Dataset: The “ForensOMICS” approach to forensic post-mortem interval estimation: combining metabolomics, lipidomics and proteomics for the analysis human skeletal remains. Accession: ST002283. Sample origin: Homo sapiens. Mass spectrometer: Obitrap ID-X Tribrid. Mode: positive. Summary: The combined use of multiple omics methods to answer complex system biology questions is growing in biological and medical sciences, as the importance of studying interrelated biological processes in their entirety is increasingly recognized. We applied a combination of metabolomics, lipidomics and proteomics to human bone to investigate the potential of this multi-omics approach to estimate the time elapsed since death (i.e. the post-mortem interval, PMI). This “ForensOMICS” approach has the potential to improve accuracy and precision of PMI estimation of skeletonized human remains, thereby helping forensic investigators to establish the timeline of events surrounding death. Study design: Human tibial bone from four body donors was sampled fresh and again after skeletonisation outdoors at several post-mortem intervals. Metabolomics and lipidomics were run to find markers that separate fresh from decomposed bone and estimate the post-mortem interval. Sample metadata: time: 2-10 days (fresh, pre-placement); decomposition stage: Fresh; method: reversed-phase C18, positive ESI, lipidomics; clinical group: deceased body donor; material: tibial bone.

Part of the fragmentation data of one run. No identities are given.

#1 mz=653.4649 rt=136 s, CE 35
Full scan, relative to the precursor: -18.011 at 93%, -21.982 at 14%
mz	87.044	89.060	133.086	177.112	259.169	259.222	324.310	394.144	421.840
Relative	0.33	1.00	0.66	0.60	0.45	0.29	0.27	0.25	0.28

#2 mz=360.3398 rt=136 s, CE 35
mz	119.085	199.923	291.315	342.183	360.340
Relative	0.18	0.08	0.11	0.13	1.00

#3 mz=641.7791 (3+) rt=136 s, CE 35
mz	173.459	177.112	199.126	221.139	241.216	243.152	353.219	357.336	443.213	1322.412
Relative	1.00	0.73	0.18	0.26	0.15	0.19	0.20	0.17	0.15	0.16

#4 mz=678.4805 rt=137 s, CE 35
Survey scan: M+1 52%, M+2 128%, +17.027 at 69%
mz	89.060	93.131	103.989	133.086	209.253	240.093	291.232	415.455	661.452	678.489
Relative	0.85	0.48	0.46	1.00	0.51	0.50	0.74	0.60	0.88	0.69

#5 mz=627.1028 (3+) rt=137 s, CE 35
mz	173.458	173.467	177.112	199.125	221.138	233.152	258.497	501.264	1128.997	1144.775
Relative	1.00	0.24	0.50	0.15	0.28	0.18	0.17	0.19	0.16	0.17

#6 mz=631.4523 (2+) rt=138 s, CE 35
mz	133.086	173.457	173.466	177.113	213.625	263.804	317.171	395.768	550.954	572.630
Relative	0.56	1.00	0.58	0.26	0.16	0.16	0.17	0.20	0.17	0.18

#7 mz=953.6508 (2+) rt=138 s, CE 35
mz	173.457	173.466	177.112	221.138	252.481	387.528	474.008	776.092	880.508	932.905
Relative	1.00	0.53	0.13	0.16	0.13	0.12	0.12	0.13	0.15	0.15

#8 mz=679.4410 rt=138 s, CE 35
mz	89.060	143.083	176.169	283.999	377.195	571.426	573.694	623.589	679.440
Relative	0.04	0.04	0.04	0.04	0.04	0.04	0.04	0.05	1.00

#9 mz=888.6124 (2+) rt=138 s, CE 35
mz	147.343	147.353	147.364	173.458	177.112	467.478	487.007	527.777	888.612	1337.040
Relative	0.19	0.44	0.41	1.00	0.25	0.19	0.16	0.17	0.81	0.17

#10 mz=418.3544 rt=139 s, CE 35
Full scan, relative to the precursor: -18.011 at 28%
mz	152.129	180.207	251.845	329.784	344.370	349.177
Relative	0.87	1.00	0.91	0.81	0.85	0.94

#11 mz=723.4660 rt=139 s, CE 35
mz	98.127	110.104	723.472
Relative	0.04	0.05	1.00

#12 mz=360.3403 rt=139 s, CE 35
mz	84.121	86.092	115.069	117.074	119.086	131.136	240.267	346.375	360.340
Relative	0.25	0.28	0.27	0.26	0.81	0.31	0.28	0.30	1.00

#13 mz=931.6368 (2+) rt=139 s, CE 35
mz	173.458	173.467	455.458	546.278	594.882	731.354	737.398	1357.664	1369.590	1804.563
Relative	1.00	0.21	0.12	0.12	0.11	0.11	0.12	0.13	0.14	0.12

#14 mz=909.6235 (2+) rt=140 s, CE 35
mz	167.212	170.438	173.460	177.112	322.730	368.921	394.796	402.079	596.564	846.895
Relative	0.08	0.07	1.00	0.21	0.08	0.10	0.08	0.08	0.09	0.10

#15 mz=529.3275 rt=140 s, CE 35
mz	89.060	91.076	104.079	118.996	133.086	133.101	183.205	210.149	499.958
Relative	0.65	0.32	0.33	0.32	0.73	1.00	0.34	0.32	0.36

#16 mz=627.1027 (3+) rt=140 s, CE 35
mz	173.461	177.112	221.139	241.217	415.255	680.156	737.461	884.451	1272.902	1800.072
Relative	1.00	0.27	0.18	0.15	0.16	0.14	0.12	0.14	0.15	0.15

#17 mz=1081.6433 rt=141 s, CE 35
mz	104.972	115.968	133.086	240.794	264.221	323.125	382.352	475.568	524.320	543.896
Relative	0.43	0.40	1.00	0.75	0.59	0.64	0.70	0.83	0.69	0.80

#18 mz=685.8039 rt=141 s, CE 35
mz	89.060	129.102	133.086	156.143	177.112	223.814	271.311	281.035	461.693	600.356
Relative	1.00	0.33	0.65	0.43	0.40	0.36	0.34	0.37	0.36	0.40

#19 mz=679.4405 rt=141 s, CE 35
mz	104.128	134.114	148.935	208.097	235.181	235.261	264.185	320.069	433.735	679.439
Relative	0.03	0.04	0.04	0.04	0.04	0.04	0.04	0.04	0.04	1.00

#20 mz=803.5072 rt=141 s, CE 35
mz	132.955	167.040	507.272
Relative	0.05	0.06	1.00

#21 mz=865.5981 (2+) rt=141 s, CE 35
mz	173.457	173.467	177.112	221.138	858.092	952.480	1308.354	1406.984	1478.083	1506.263
Relative	1.00	0.34	0.51	0.41	0.20	0.15	0.15	0.16	0.15	0.19

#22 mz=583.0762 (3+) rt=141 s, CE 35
mz	147.335	147.355	147.365	173.455	173.465	177.112	184.074	199.125	221.138	798.744
Relative	0.24	0.61	0.41	0.52	1.00	0.94	0.40	0.34	0.63	0.26

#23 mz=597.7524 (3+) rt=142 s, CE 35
mz	147.333	147.352	147.362	147.372	173.453	173.462	303.843	413.195	413.665	975.917
Relative	0.17	0.30	0.49	0.23	0.22	1.00	0.16	0.18	0.16	0.18

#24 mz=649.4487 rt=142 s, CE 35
mz	96.867	227.202	327.240	346.317	649.449
Relative	0.08	0.10	0.09	0.08	1.00

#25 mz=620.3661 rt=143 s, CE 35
mz	89.060	103.075	133.086	165.091	233.191	334.274	525.369	557.409	603.411	620.362
Relative	0.54	0.55	0.95	0.44	0.60	0.55	0.45	0.49	1.00	0.43

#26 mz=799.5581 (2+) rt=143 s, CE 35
mz	133.086	173.461	177.112	221.138	243.151	309.191	313.311	357.337	791.546	799.557
Relative	1.00	0.68	0.58	0.29	0.13	0.15	0.18	0.14	0.15	0.29

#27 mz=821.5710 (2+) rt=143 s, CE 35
mz	173.461	177.112	199.125	221.139	221.640	265.165	313.310	813.555	814.064	1317.930
Relative	1.00	0.59	0.16	0.27	0.09	0.12	0.13	0.13	0.15	0.11

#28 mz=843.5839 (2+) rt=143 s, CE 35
mz	173.455	173.465	175.097	177.112	221.138	309.191	313.309	835.571	871.550	1470.166
Relative	0.68	1.00	0.18	0.91	0.28	0.22	0.25	0.20	0.15	0.15

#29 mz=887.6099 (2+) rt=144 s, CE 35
mz	147.340	147.349	147.358	147.361	147.369	147.388	173.455	173.464	177.112	313.309
Relative	0.27	0.32	0.37	0.41	0.28	0.21	0.24	1.00	0.35	0.20

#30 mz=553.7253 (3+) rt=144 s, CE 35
mz	173.454	173.463	177.112	198.072	199.126	272.161	443.430	485.093	550.983	755.118
Relative	0.24	1.00	0.19	0.12	0.19	0.13	0.12	0.14	0.12	0.13

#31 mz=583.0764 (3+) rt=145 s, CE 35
mz	173.462	177.112	221.137	247.267	286.652	570.778	781.159	997.825	1455.048	1702.579
Relative	1.00	0.19	0.12	0.10	0.10	0.12	0.11	0.12	0.12	0.14

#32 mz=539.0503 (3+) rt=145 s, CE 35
mz	173.460	177.112	200.338	239.684	278.231	730.661	1364.592	1364.815	1545.683	1546.082
Relative	1.00	0.15	0.06	0.06	0.06	0.06	0.09	0.06	0.07	0.07

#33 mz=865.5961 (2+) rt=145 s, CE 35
mz	147.350	147.360	147.370	173.455	173.465	177.112	290.545	518.322	816.222	1405.978
Relative	0.22	0.59	0.31	0.46	1.00	0.21	0.22	0.41	0.21	0.27

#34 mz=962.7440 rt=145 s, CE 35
mz	195.167	239.017	257.783	339.954	501.089	547.820	661.471	662.473	747.136	962.730
Relative	0.05	0.05	0.05	0.05	0.06	0.05	0.42	1.00	0.05	0.09

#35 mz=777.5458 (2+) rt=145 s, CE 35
mz	133.086	173.461	177.112	221.139	283.175	313.310	353.217	357.337	769.533	1316.919
Relative	1.00	0.34	0.60	0.27	0.10	0.19	0.13	0.12	0.10	0.10

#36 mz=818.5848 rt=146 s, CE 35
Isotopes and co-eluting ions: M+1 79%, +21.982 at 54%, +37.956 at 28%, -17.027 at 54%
mz	104.107	146.982	313.274	459.249	518.323
Relative	0.31	0.10	0.09	0.75	1.00

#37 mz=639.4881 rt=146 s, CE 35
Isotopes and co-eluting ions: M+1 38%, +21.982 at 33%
mz	321.210	339.221	357.232	639.488
Relative	0.74	1.00	0.36	0.76

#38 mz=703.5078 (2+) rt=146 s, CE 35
mz	133.086	173.462	203.030	289.829	305.596	556.261	686.179	705.496	742.648	769.561
Relative	0.12	1.00	0.08	0.07	0.08	0.08	0.08	0.83	0.08	0.08

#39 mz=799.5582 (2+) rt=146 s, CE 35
mz	133.086	147.359	173.461	177.112	221.139	243.152	265.165	313.310	353.218	799.557
Relative	1.00	0.12	0.30	0.58	0.30	0.14	0.12	0.24	0.13	0.28

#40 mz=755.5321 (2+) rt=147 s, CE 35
mz	133.086	173.461	177.112	199.125	221.139	313.311	357.337	755.527	1005.626	1136.699
Relative	1.00	0.44	0.51	0.14	0.29	0.12	0.14	0.17	0.10	0.10

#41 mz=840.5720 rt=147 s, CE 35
mz	104.107	179.934	227.201	235.180	459.249	462.056	518.323	575.684	739.132	840.566
Relative	0.13	0.06	0.11	0.09	0.16	0.08	0.32	0.08	0.07	1.00

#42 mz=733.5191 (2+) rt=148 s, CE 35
mz	133.086	134.089	161.117	173.457	173.467	177.112	199.125	221.139	357.338	726.005
Relative	1.00	0.15	0.12	0.78	0.28	0.37	0.13	0.18	0.12	0.15

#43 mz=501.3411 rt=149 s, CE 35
mz	186.831	203.054	501.342
Relative	0.04	0.05	1.00

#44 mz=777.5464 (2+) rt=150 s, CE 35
mz	133.086	173.458	173.467	177.112	199.125	221.138	313.310	353.218	357.337	1272.891
Relative	1.00	0.48	0.11	0.53	0.13	0.22	0.14	0.10	0.10	0.12

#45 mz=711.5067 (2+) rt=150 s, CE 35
mz	133.086	173.462	177.112	221.139	265.165	313.310	357.337	702.992	703.493	711.503
Relative	1.00	0.19	0.49	0.26	0.11	0.14	0.13	0.13	0.17	0.14

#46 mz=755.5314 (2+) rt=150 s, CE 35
mz	133.086	173.455	173.465	177.112	221.139	313.311	353.217	357.337	397.246	1005.633
Relative	1.00	0.54	0.84	0.42	0.28	0.16	0.13	0.13	0.13	0.16

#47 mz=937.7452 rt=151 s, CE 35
mz	194.096	240.974	247.903	306.226	545.833	637.472	759.620	790.523	917.059	920.732
Relative	0.51	0.49	0.49	0.53	0.58	1.00	0.61	0.63	0.69	0.86

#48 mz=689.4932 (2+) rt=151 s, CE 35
mz	133.086	134.089	173.457	173.466	177.112	221.139	229.652	265.164	313.311	681.483
Relative	1.00	0.10	0.24	0.16	0.44	0.25	0.09	0.11	0.20	0.10

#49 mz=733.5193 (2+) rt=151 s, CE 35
mz	133.086	173.462	175.097	177.112	199.125	221.138	265.165	313.311	357.338	733.526
Relative	1.00	0.34	0.09	0.60	0.11	0.30	0.12	0.18	0.13	0.20

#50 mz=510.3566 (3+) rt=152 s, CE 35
mz	133.086	173.458	177.112	184.074	255.232	283.176	465.380	469.180	492.346	510.357
Relative	0.11	0.08	0.06	0.78	0.05	0.09	0.07	0.06	0.19	1.00

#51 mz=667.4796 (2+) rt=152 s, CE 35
mz	133.086	134.089	173.457	173.466	177.112	221.138	313.310	667.478	828.515	1096.795
Relative	1.00	0.09	0.37	0.18	0.39	0.21	0.08	0.11	0.08	0.10

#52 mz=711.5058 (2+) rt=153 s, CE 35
mz	133.086	147.360	173.462	177.112	221.139	229.652	309.191	313.311	353.217	711.501
Relative	1.00	0.23	0.49	0.57	0.36	0.14	0.15	0.26	0.15	0.19

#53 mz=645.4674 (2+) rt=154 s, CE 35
mz	117.091	133.086	173.457	177.112	199.125	221.138	313.311	357.338	636.953	916.568
Relative	0.16	1.00	0.12	0.50	0.16	0.23	0.18	0.09	0.09	0.08

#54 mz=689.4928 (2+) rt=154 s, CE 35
mz	133.086	160.642	173.461	177.112	221.138	265.559	484.308	1038.123	1225.379	1252.443
Relative	0.76	0.08	1.00	0.33	0.17	0.08	0.10	0.10	0.08	0.08

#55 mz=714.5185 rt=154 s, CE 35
mz	89.060	97.102	112.070	142.050	247.960	259.172	345.031	346.860	408.320	536.575
Relative	1.00	0.42	0.40	0.47	0.42	0.68	0.44	0.48	0.51	0.46

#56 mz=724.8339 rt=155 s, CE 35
mz	87.045	89.060	133.087	173.199	177.113	228.291	265.167	299.318	379.068	561.726
Relative	0.32	1.00	0.69	0.11	0.26	0.13	0.12	0.13	0.11	0.12

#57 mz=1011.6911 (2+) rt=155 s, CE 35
mz	173.460	177.112	306.527	445.231	750.754	807.775	939.266	1329.244	1729.136	1921.823
Relative	1.00	0.15	0.15	0.15	0.16	0.14	0.14	0.18	0.18	0.19

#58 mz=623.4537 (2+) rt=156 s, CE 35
mz	117.091	133.086	173.457	177.112	199.125	221.138	243.151	313.310	357.337	1008.739
Relative	0.16	1.00	0.10	0.53	0.12	0.25	0.16	0.17	0.12	0.10

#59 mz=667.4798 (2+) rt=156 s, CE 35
mz	133.086	173.458	177.112	199.125	221.138	313.310	357.337	659.468	667.477	916.568
Relative	1.00	0.40	0.61	0.21	0.49	0.17	0.15	0.17	0.14	0.14

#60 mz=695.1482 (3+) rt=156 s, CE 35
mz	173.462	177.112	221.139	295.616	309.191	378.582	650.485	807.742	1201.221	1351.904
Relative	1.00	0.32	0.18	0.09	0.11	0.09	0.11	0.09	0.09	0.10
